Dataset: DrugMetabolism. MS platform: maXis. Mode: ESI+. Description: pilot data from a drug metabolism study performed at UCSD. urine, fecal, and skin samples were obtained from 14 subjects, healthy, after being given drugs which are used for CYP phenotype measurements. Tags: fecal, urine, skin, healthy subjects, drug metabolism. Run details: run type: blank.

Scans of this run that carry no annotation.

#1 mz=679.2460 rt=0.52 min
Large [above 50% of base peak]: m/z 365.135
Medium [10-50%]: m/z 337.104	338.107	366.137
Small [below 10%]: m/z 272.975	314.914	350.875	352.984	360.948	365.094	370.016	374.672	388.815	398.830	456.428	487.952	490.051	512.898	538.871	548.811	577.530	581.997	590.960	603.002	620.809

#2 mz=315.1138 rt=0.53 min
Large [above 50% of base peak]: m/z 149.056
Medium [10-50%]: m/z 105.026	150.060

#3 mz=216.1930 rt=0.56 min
Large [above 50% of base peak]: m/z 216.193
Medium [10-50%]: m/z 105.028	116.108	147.952	186.052	204.060
Small [below 10%]: m/z 149.055	159.076	178.998	192.986	196.907	197.005	207.217

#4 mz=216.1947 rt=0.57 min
Large [above 50% of base peak]: m/z 216.194
Medium [10-50%]: m/z 105.028	163.032
Small [below 10%]: m/z 85.056	145.020	158.006	167.032	178.003	203.010	204.056

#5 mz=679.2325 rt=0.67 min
Large [above 50% of base peak]: m/z 365.136
Medium [10-50%]: m/z 337.105	366.134
Small [below 10%]: m/z 302.150	314.864	337.152	338.111	349.334	367.143	369.827	387.060	467.883	525.969	530.019	533.971	573.783	587.715	588.755	607.011	627.075	635.573

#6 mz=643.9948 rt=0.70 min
Large [above 50% of base peak]: m/z 149.057
Medium [10-50%]: m/z 132.987	248.021	332.986	337.092	379.975	394.962	420.799	446.860	448.260	472.477	482.000	482.794	497.087	500.167	519.012	520.418	558.014	592.572	593.999	601.406	602.016	608.704	610.336	641.015	641.236

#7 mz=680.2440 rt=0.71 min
Large [above 50% of base peak]: m/z 337.104	365.134
Medium [10-50%]: m/z 338.109	366.143
Small [below 10%]: m/z 337.059	339.110	366.104	367.152	533.973	584.960	596.974	618.728	632.999	645.013

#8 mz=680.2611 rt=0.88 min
Large [above 50% of base peak]: m/z 337.102	365.134
Medium [10-50%]: m/z 366.135
Small [below 10%]: m/z 246.227	279.153	336.836	338.111	339.090	340.923	363.214	365.046	366.185	367.146	368.147	445.058	486.890	488.866	492.809	506.830	544.472	558.514	565.845	591.538	641.010

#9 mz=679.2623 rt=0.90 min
Large [above 50% of base peak]: m/z 365.135
Medium [10-50%]: m/z 337.104	338.102	366.141
Small [below 10%]: m/z 275.054	321.337	334.079	365.191	367.137	420.121	446.182	485.457	493.753	524.938	548.841	564.938	618.892	622.029

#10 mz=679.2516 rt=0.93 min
Large [above 50% of base peak]: m/z 365.137
Medium [10-50%]: m/z 337.102	366.142
Small [below 10%]: m/z 149.060	233.068	337.056	338.107	339.079	365.097	365.181	366.102	366.318	367.139	447.933	482.887	566.989	622.080	637.249

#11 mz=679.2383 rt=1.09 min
Large [above 50% of base peak]: m/z 337.105	365.136
Medium [10-50%]: m/z 338.110	366.140
Small [below 10%]: m/z 83.016	288.955	365.050	365.948	367.155	453.893	464.948	466.403	478.221	495.070	598.411	637.915

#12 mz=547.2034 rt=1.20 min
Large [above 50% of base peak]: m/z 337.104
Medium [10-50%]: m/z 233.074	338.107
Small [below 10%]: m/z 149.063	337.050	436.083	455.032	457.160	501.553

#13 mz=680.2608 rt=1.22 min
Large [above 50% of base peak]: m/z 337.102	365.137
Medium [10-50%]: m/z 366.141
Small [below 10%]: m/z 307.115	338.107	359.058	365.002	367.126	367.162	413.983	443.113	457.102	467.012	499.994	534.953	579.414

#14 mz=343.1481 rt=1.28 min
Large [above 50% of base peak]: m/z 163.071
Medium [10-50%]: m/z 105.028	164.062
Small [below 10%]: m/z 83.040	150.059	163.032	165.077	191.023	198.011	200.980	222.930	264.941	268.961	284.031	285.047	287.122	322.901	339.103	341.271

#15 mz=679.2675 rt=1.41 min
Large [above 50% of base peak]: m/z 337.103	365.135
Medium [10-50%]: m/z 338.105	366.135
Small [below 10%]: m/z 149.052	163.076	167.065	339.117	340.116	366.033	367.156	395.872	412.854	434.947	435.004	471.108	518.512	519.073	573.108	588.952	593.100	597.951	622.036	668.006

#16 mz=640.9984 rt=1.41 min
Large [above 50% of base peak]: m/z 270.978	311.979	319.933	337.103	417.086	423.949	453.884	551.072	570.122	602.019
Medium [10-50%]: m/z 323.160	338.113	372.088	464.796	474.992	504.853	569.142	638.039

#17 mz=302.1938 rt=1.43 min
Large [above 50% of base peak]: m/z 302.196
Medium [10-50%]: m/z 123.114
Small [below 10%]: m/z 89.019	103.090	105.010	125.090	128.101	145.068	158.902	172.948	184.162	207.958	213.024

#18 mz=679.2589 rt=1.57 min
Large [above 50% of base peak]: m/z 365.135
Medium [10-50%]: m/z 337.102	366.138
Small [below 10%]: m/z 325.965	338.104	339.099	356.997	367.158	368.158	372.946	388.893	400.931	416.057	442.079	487.006	512.976	519.118	538.877	541.867	544.731	556.390	618.251	659.095

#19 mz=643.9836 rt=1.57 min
Large [above 50% of base peak]: m/z 149.059	237.085	309.931	315.147	316.123	337.103	373.969	408.988	434.078	479.098	552.893	609.306
Medium [10-50%]: m/z 330.835	352.905	365.122	414.993	431.035

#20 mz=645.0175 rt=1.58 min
Large [above 50% of base peak]: m/z 337.106	582.987	645.016
Medium [10-50%]: m/z 139.023	149.056	284.878	285.053	311.898	315.126	353.164	354.082	365.176	372.968	422.029	425.266	426.808	489.230	521.921	566.697	622.037

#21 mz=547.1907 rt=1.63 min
Large [above 50% of base peak]: m/z 337.107
Medium [10-50%]: m/z 233.077	338.106
Small [below 10%]: m/z 158.911	209.058	250.922	256.001	269.007	335.194	371.947	373.948	376.997	377.088	431.382	435.459	452.838	487.560	545.130

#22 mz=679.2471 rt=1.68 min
Large [above 50% of base peak]: m/z 337.103	365.137
Medium [10-50%]: m/z 366.136
Small [below 10%]: m/z 250.963	335.079	338.107	339.096	365.063	365.912	367.143	386.026	399.854	406.018	442.076	476.077	487.912	498.140	510.891	530.486	532.288	554.269	566.954	591.554	621.896	632.723

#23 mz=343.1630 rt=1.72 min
Large [above 50% of base peak]: m/z 163.072
Medium [10-50%]: m/z 105.028	164.076
Small [below 10%]: m/z 127.106	162.856	176.911	233.076	302.966	315.105

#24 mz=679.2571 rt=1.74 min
Large [above 50% of base peak]: m/z 337.100	365.136
Medium [10-50%]: m/z 366.139
Small [below 10%]: m/z 149.054	150.130	292.823	305.041	318.930	336.899	338.117	362.165	367.141	368.939	372.870	392.945	401.291	411.055	426.912	437.376	535.955	538.900	542.019	604.949	622.028

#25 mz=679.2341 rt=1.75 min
Large [above 50% of base peak]: m/z 365.134
Medium [10-50%]: m/z 337.108	366.139
Small [below 10%]: m/z 160.987	249.071	289.866	338.111	514.762	581.874	590.001

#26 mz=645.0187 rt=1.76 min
Large [above 50% of base peak]: m/z 337.104	645.015
Medium [10-50%]: m/z 149.059	153.051	224.084	246.923	252.005	289.231	315.124	322.880	332.129	334.921	349.046	412.855	458.019	506.138	519.064	530.915	556.913	564.190	591.125

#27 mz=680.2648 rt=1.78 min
Large [above 50% of base peak]: m/z 337.105	365.134
Medium [10-50%]: m/z 366.139
Small [below 10%]: m/z 249.042	267.155	309.123	338.114	339.107	366.175	367.146	370.387	421.099	426.045	460.950	461.109	490.753	499.003	511.000	518.249	533.900	537.487	537.681	545.957	549.838	622.032	646.891

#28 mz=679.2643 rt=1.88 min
Large [above 50% of base peak]: m/z 365.135
Medium [10-50%]: m/z 337.104	366.138
Small [below 10%]: m/z 182.977	336.939	338.106	349.021	365.092	366.176	367.137	381.106	500.806	528.757	571.555	579.416

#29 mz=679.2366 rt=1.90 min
Large [above 50% of base peak]: m/z 365.136
Medium [10-50%]: m/z 337.104	338.113	366.139
Small [below 10%]: m/z 163.077	337.210	366.101	367.143	371.077	378.132	424.919	432.013	438.068	472.954	525.024	540.491	541.824	552.871	569.908	635.906	653.995

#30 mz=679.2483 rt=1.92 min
Large [above 50% of base peak]: m/z 337.104	365.136
Medium [10-50%]: m/z 338.109	366.138
Small [below 10%]: m/z 163.070	247.012	300.859	337.043	339.109	367.141	368.169	375.708	399.132	416.849	469.117	472.812	476.866	498.900	518.005	520.026	537.007	545.972	547.809	553.925	557.568	572.019	622.019	637.358

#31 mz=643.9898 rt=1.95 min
Large [above 50% of base peak]: m/z 169.044	239.005	291.266	315.110	337.108	368.986	420.976	435.863	463.477	479.920	552.089	554.921	560.979	563.897	569.174	602.035	607.059
Medium [10-50%]: m/z 329.130	365.145	383.388	424.054	430.516	457.079	513.362	514.499	552.047	557.007	622.045

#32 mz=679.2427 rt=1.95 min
Large [above 50% of base peak]: m/z 365.137
Medium [10-50%]: m/z 337.106	338.110	366.140
Small [below 10%]: m/z 106.034	209.108	299.912	340.110	344.941	357.046	358.931	363.018	367.136	391.069	404.950	409.032	479.076	493.233	500.444	502.013	535.072	542.988	559.184	565.141	568.923	612.082	621.965	622.020

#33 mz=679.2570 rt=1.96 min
Large [above 50% of base peak]: m/z 365.136
Medium [10-50%]: m/z 337.104	366.139
Small [below 10%]: m/z 246.900	335.194	338.084	338.128	365.073	365.217	367.143	368.748	391.885	407.772	420.984	499.927	516.894	560.835	612.892

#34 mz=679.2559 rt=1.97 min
Large [above 50% of base peak]: m/z 337.104	365.138
Medium [10-50%]: m/z 338.109	366.138
Small [below 10%]: m/z 163.075	164.981	264.909	467.961	496.032	562.559	608.453

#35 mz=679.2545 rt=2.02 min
Large [above 50% of base peak]: m/z 365.134
Medium [10-50%]: m/z 337.105	366.139
Small [below 10%]: m/z 193.965	204.083	243.109	286.157	321.916	338.112	339.111	349.977	356.097	367.139	426.975	446.899	461.112	470.892	485.441	527.019	541.134	546.881	560.727	567.004	578.713	592.968

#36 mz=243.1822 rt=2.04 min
Large [above 50% of base peak]: m/z 243.182
Medium [10-50%]: m/z 193.137	202.105
Small [below 10%]: m/z 85.061	95.068	102.085	123.111	125.138	136.109	145.036	149.090	159.052	162.071	163.074	173.119	180.976	181.980	196.913	197.013	215.019	224.144	231.051	241.069

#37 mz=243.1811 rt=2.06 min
Large [above 50% of base peak]: m/z 193.135	243.183
Medium [10-50%]: m/z 102.086	123.111	165.107	202.102	203.114
Small [below 10%]: m/z 76.069	85.060	103.089	109.053	113.962	132.957	145.046	149.057	162.079	167.109	175.010	184.105	184.162	189.118	194.136	215.151	223.061	223.277	224.051	228.123	229.928

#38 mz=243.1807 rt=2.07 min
Large [above 50% of base peak]: m/z 243.182
Medium [10-50%]: m/z 123.112	193.134	202.104
Small [below 10%]: m/z 81.061	102.085	105.029	121.086	128.104	143.128	150.109	156.982	165.106	167.109	173.122	200.063	206.081	209.111	211.007	215.150	234.035

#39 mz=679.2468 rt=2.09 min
Large [above 50% of base peak]: m/z 337.104	365.135
Medium [10-50%]: m/z 338.109	366.138
Small [below 10%]: m/z 192.072	339.105	361.862	363.150	365.084	365.694	367.079	367.142	415.270	422.160	437.018	441.996	487.435	497.073	511.528	513.851	526.134	566.080	615.718	616.203	622.031

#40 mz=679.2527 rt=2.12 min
Large [above 50% of base peak]: m/z 365.137
Medium [10-50%]: m/z 337.104	338.108	366.138
Small [below 10%]: m/z 209.072	337.331	339.111	366.190	367.202	396.965	461.130	463.968	467.065	479.507	516.873	533.212	548.123	574.095	577.078	602.072	612.998	626.732

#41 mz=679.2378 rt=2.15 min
Large [above 50% of base peak]: m/z 337.103	365.135
Medium [10-50%]: m/z 366.138
Small [below 10%]: m/z 322.105	338.114	365.028	367.133	397.401	445.234	493.012	512.033	559.236

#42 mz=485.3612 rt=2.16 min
Large [above 50% of base peak]: m/z 485.359
Medium [10-50%]: m/z 102.088	162.000	321.016	323.185	337.099	373.015	400.924	403.139
Small [below 10%]: m/z 173.082	195.047	197.009	233.066	242.994	295.991	298.911	309.049	325.038	335.033	343.200	357.079	373.075	384.836	385.972	391.083	394.977	417.020	437.031

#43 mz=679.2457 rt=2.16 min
Large [above 50% of base peak]: m/z 365.135
Medium [10-50%]: m/z 337.104	366.139	367.140
Small [below 10%]: m/z 330.944	337.199	337.764	338.107	339.120	373.075	456.885	483.914	547.819	593.140	596.101	622.026	627.830

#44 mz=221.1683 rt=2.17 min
Large [above 50% of base peak]: m/z 221.168
Small [below 10%]: m/z 77.033	90.971	102.087	105.030	117.065	123.105	123.122	145.021	162.961	169.035	176.991	179.001	180.960	182.987	197.986	209.090	211.062	212.959	217.005

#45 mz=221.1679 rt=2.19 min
Large [above 50% of base peak]: m/z 221.167
Medium [10-50%]: m/z 123.111
Small [below 10%]: m/z 102.087	124.118	140.139	171.120	182.957	191.016	194.971	197.003	198.958	200.123	205.068	209.073	219.012

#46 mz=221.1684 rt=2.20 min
Large [above 50% of base peak]: m/z 221.168
Medium [10-50%]: m/z 102.086	105.027	180.942
Small [below 10%]: m/z 81.026	90.970	118.999	123.112	130.992	146.120	182.989	192.023	209.070	215.022

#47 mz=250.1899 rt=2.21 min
Large [above 50% of base peak]: m/z 200.144	250.189
Medium [10-50%]: m/z 215.019	215.993	222.163
Small [below 10%]: m/z 81.065	85.069	105.029	123.117	141.088	162.074	168.991	181.129	191.026	202.106	203.111	204.983	212.922	246.931

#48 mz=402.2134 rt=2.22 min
Large [above 50% of base peak]: m/z 202.103	402.212
Small [below 10%]: m/z 123.113	145.045	150.055	152.020	163.061	202.039	202.064	203.110	228.117	233.080	241.125	274.153	284.191	400.051

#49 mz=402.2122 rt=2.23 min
Large [above 50% of base peak]: m/z 402.214
Medium [10-50%]: m/z 202.104
Small [below 10%]: m/z 81.062	123.112	145.047	146.049	162.076	163.072	203.107	228.120	241.144

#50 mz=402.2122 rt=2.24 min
Large [above 50% of base peak]: m/z 202.107	402.212
Small [below 10%]: m/z 105.029	110.972	123.111	145.044	152.977	162.072	163.069	180.993	184.986	188.992	203.108	228.127	229.118	231.066	239.996	249.002	262.968	286.071	290.931	300.998	327.028	331.046	336.989	337.099	344.015	400.083

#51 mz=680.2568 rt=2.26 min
Large [above 50% of base peak]: m/z 337.102	365.135
Medium [10-50%]: m/z 338.108	366.141
Small [below 10%]: m/z 242.135	271.006	282.086	336.103	337.176	367.084	367.138	438.377	447.410	459.105	477.990	494.048	495.829	520.019	530.871	540.003	592.909	610.516	622.020	651.952
